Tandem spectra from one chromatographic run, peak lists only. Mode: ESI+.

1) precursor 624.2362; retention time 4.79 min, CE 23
184.0732 (100), 185.0769 (12), 218.9692 (4), 444.2571 (8), 462.9425 (4), 548.0652 (4), 595.1567 (5)

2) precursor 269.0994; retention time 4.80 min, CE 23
269.0994 (100), 269.1910 (2), 269.2092 (1), 269.2263 (1), 269.2473 (2)

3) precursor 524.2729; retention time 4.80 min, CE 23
104.1068 (17), 105.1104 (6), 120.0923 (3), 184.0733 (95), 185.0772 (11), 186.0779 (8), 463.2198 (23), 481.2331 (6), 506.3522 (9), 524.2726 (100)

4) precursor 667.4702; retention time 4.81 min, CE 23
78.0706 (3), 103.1203 (3), 118.1245 (2), 129.0307 (3), 184.0733 (100), 185.0771 (6), 518.2194 (4), 667.4693 (21)

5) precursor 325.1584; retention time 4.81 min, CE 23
74.0855 (4), 105.0699 (9), 219.1169 (6), 220.0879 (7), 221.0961 (11), 247.1115 (6), 262.9297 (4), 281.1321 (9), 307.1464 (5), 325.1588 (100)

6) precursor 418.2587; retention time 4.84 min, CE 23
63.9419 (89), 152.1046 (100), 372.1598 (87)

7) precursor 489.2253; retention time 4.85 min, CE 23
164.8297 (3), 447.2488 (4), 459.0477 (3), 489.2248 (100)

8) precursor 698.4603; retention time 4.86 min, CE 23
179.9652 (6), 184.0734 (100), 221.0844 (10), 239.0950 (9), 295.1037 (11), 369.1237 (10), 537.3411 (11), 550.3484 (6), 649.4297 (6), 664.4542 (54)

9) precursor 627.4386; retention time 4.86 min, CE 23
86.0964 (3), 126.0450 (2), 184.0734 (100), 202.0886 (4), 228.8974 (2), 252.2110 (2), 627.4383 (52)

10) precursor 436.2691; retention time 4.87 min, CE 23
99.9978 (88), 103.1090 (88), 146.0005 (95), 197.1423 (95), 204.2218 (98), 263.7866 (87), 298.7073 (93), 322.0482 (100)

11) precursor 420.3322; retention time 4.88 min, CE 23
167.9347 (80), 339.6580 (58), 364.1760 (100), 408.0291 (63)

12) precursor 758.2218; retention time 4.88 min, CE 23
221.0850 (12), 225.0435 (14), 239.0950 (14), 281.0512 (26), 299.0615 (100), 355.0700 (45), 359.0283 (31), 415.0367 (53), 429.0891 (60), 503.1071 (66)

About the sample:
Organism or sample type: Homo sapiens
Mass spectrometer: Thermo Orbitrap Exploris 240
Preparation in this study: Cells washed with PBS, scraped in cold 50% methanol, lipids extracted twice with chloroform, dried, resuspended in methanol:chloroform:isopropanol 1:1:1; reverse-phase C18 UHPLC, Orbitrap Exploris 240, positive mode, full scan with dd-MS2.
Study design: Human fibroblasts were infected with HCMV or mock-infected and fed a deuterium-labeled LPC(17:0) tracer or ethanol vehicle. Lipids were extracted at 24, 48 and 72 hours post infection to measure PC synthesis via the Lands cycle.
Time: 24 hours post infection
Material: cultured fibroblast cells
Treatment: mock infection
Strain: HFF-hTERT fibroblasts
Dataset: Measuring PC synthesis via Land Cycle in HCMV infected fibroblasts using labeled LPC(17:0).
